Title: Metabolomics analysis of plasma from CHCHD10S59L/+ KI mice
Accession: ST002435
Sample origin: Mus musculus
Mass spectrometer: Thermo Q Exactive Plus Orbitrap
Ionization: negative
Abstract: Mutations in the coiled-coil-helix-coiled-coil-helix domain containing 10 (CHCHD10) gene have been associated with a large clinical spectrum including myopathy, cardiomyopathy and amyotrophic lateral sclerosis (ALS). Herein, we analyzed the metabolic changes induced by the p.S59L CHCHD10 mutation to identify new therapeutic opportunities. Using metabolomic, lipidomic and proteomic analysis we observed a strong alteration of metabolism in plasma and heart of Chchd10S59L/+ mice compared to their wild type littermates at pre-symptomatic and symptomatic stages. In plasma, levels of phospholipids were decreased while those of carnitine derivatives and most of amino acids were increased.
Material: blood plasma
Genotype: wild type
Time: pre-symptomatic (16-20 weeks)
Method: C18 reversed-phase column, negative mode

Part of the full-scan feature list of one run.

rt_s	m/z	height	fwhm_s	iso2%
52	422.983	2.8e5	1	-
52	259.941	2.8e5	4	-
52	353.157	2.6e5	2	-
52	266.906	2.5e5	2	-
52	384.852	2.5e5	2	-
52	267.073	2.3e5	2	-
52	373.907	2.1e5	2	-
52	418.852	2.0e5	2	-
52	385.954	1.9e5	2	-
52	300.890	1.1e6	2	-
52	371.948	1.0e6	2	-
52	75.007	9.2e5	4	-
52	118.926	9.2e5	2	-
52	329.945	8.3e5	2	-
52	282.919	5.2e5	2	-
52	393.930	3.8e5	2	-
52	532.925	3.8e5	2	-
52	133.024	3.7e5	2	-
52	285.096	3.5e5	3	-
52	185.056	3.5e5	3	-
52	402.878	3.5e5	2	-
52	403.896	3.4e5	3	-
52	374.844	3.3e5	1	-
52	175.047	3.1e5	2	-
52	420.849	3.1e5	1	-
52	425.878	2.9e5	2	-
52	290.075	2.6e5	2	-
52	308.099	2.4e5	2	-
52	545.838	2.3e5	1	-
52	474.032	2.2e5	2	-
52	163.018	1.7e5	2	-
52	412.966	1.0e6	2	-
52	387.923	1.0e6	2	-
52	380.896	9.4e5	1	-
52	256.060	9.2e5	1	-
52	102.956	5.8e5	2	-
52	113.925	5.4e5	1	-
52	132.922	5.4e5	2	-
52	427.922	4.3e5	1	-
52	318.877	3.9e5	2	-
52	333.060	3.8e5	2	-
52	507.881	3.8e5	2	-
52	368.060	3.6e5	2	-
52	103.002	3.6e5	3	-
52	162.040	3.3e5	2	-
52	241.892	3.2e5	1	-
52	196.072	3.0e5	2	-
52	219.045	2.7e5	1	-
52	523.855	2.6e5	2	-
52	491.908	2.5e5	1	-
52	624.728	2.5e5	1	-
52	243.039	2.4e5	2	-
52	272.066	2.1e5	1	-
52	236.888	2.1e5	2	-
52	405.092	2.0e5	1	-
52	104.953	1.8e5	3	-
52	274.105	1.0e6	2	-
52	178.884	1.0e6	1	-
52	197.895	9.2e5	1	-
52	339.074	9.2e5	1	-
52	456.847	8.7e5	1	-
52	532.842	8.4e5	1	-
52	668.775	8.0e5	1	-
52	223.046	8.0e5	2	-
52	259.023	7.8e5	3	-
52	192.051	7.1e5	2	-
52	608.754	7.0e5	2	-
52	221.984	6.9e5	1	-
52	169.954	6.4e5	2	-
52	706.731	6.1e5	1	-
52	163.024	6.0e5	2	-
52	231.062	5.8e5	1	-
52	352.094	5.7e5	1	-
52	592.780	5.7e5	1	-
52	452.050	5.6e5	2	-
52	554.824	5.6e5	1	-
52	523.058	5.4e5	1	-
52	349.967	5.2e5	2	-
52	646.793	5.1e5	1	-
52	372.082	4.1e5	1	-
52	296.895	4.0e5	1	-
52	334.851	4.0e5	2	-
52	231.955	3.9e5	2	-
52	316.854	3.6e5	1	-
52	377.006	3.1e5	1	-
52	500.856	3.1e5	1	-
52	439.087	3.0e5	2	-
52	301.045	3.0e5	2	-
52	576.805	2.9e5	1	-
52	316.910	2.9e5	1	-
52	341.943	2.8e5	1	-
52	313.020	2.2e5	3	-
52	218.932	2.1e5	2	-
52	384.000	2.0e5	2	-
52	258.039	1.9e5	1	-
52	175.024	1.8e5	2	-
52	100.925	1.6e5	3	-
53	368.836	1.1e6	2	-
53	466.813	9.8e5	1	-
53	381.085	9.3e5	1	-
53	292.073	9.0e5	3	-
53	410.821	8.7e5	1	-
53	586.772	8.7e5	1	-
53	488.795	8.4e5	2	-
53	234.901	6.3e5	2	-
53	191.019	6.3e5	1	-
53	380.006	5.8e5	2	-
53	381.812	4.9e5	1	-
53	394.846	4.6e5	1	-
53	179.019	4.2e5	1	-
53	332.878	4.1e5	2	-
53	237.025	4.0e5	1	-
53	254.989	3.7e5	2	-
53	256.877	3.7e5	1	-
53	369.085	3.6e5	1	-
53	335.980	3.4e5	2	-
53	309.064	3.1e5	1	-
53	383.809	2.7e5	1	-
53	324.094	2.5e5	2	-
53	302.993	8.7e5	1	-
53	426.794	7.8e5	1	-
53	149.008	7.3e5	1	-
53	292.859	7.0e5	2	-
53	319.812	6.9e5	1	-
53	348.820	6.8e5	1	-
53	306.835	6.5e5	2	-
53	364.794	5.5e5	1	-
53	366.791	5.3e5	1	-
53	350.817	4.9e5	1	-
53	321.809	4.3e5	1	-
53	305.919	4.2e5	2	-
53	383.967	4.2e5	2	-
53	188.866	3.4e5	2	-
53	341.896	3.4e5	2	-
53	252.905	3.3e5	1	-
53	138.914	2.7e5	1	-
53	470.925	2.7e5	1	-
53	185.022	2.3e5	3	-
53	351.075	1.7e5	1	-
53	228.861	1.0e6	2	-
53	189.988	9.8e5	2	-
53	212.887	8.4e5	2	-
53	136.917	8.1e5	2	-
53	230.858	7.4e5	2	-
53	256.895	5.8e5	2	-
53	244.835	5.1e5	2	-
53	205.962	4.3e5	2	-
53	286.820	4.0e5	1	-
53	211.970	3.8e5	2	-
53	133.013	3.7e5	3	-
53	288.817	3.6e5	1	-
53	294.070	3.4e5	2	-
53	246.832	3.3e5	2	-
53	369.011	3.3e5	2	-
53	302.794	3.2e5	1	-
53	152.883	3.2e5	3	-
53	350.966	3.2e5	2	-
53	304.791	3.0e5	2	-
53	334.992	3.0e5	2	-
53	258.892	2.8e5	2	-
53	182.834	2.6e5	2	-
53	440.027	2.6e5	1	-
53	221.863	2.4e5	2	-
53	219.866	2.4e5	3	-
53	291.990	2.3e5	2	-
53	242.960	2.2e5	2	-
53	190.861	2.0e5	1	-
53	272.851	1.8e5	1	-
53	424.750	1.7e5	1	-
53	159.077	7.2e5	2	-
53	303.921	5.5e5	2	-
53	166.860	4.6e5	2	-
53	168.857	4.1e5	2	-
53	227.944	4.1e5	2	-
53	150.886	3.0e5	3	-
53	191.986	2.9e5	3	-
53	184.831	2.6e5	2	-
53	215.905	2.4e5	3	-
53	207.960	2.3e5	1	-
53	225.828	2.2e5	2	-
53	447.063	2.0e5	2	-
54	197.733	2.2e5	4	-
54	261.026	2.0e5	8	-
54	349.995	1.6e5	2	-
54	258.057	2.6e5	2	-
54	162.977	1.8e5	3	-
54	277.000	1.7e5	2	-
55	122.893	8.6e5	3	-
55	112.895	7.0e5	4	-
55	262.987	2.4e5	1	-
55	260.981	2.2e5	1	-
55	230.072	1.9e5	1	-
55	291.037	1.8e5	2	-
55	146.866	1.6e5	3	-
55	213.017	1.6e5	8	-
55	255.060	9.2e5	4	-
55	271.034	6.9e5	3	-
55	278.055	5.9e5	2	-
55	191.056	4.8e5	2	-
55	208.072	2.3e5	2	-
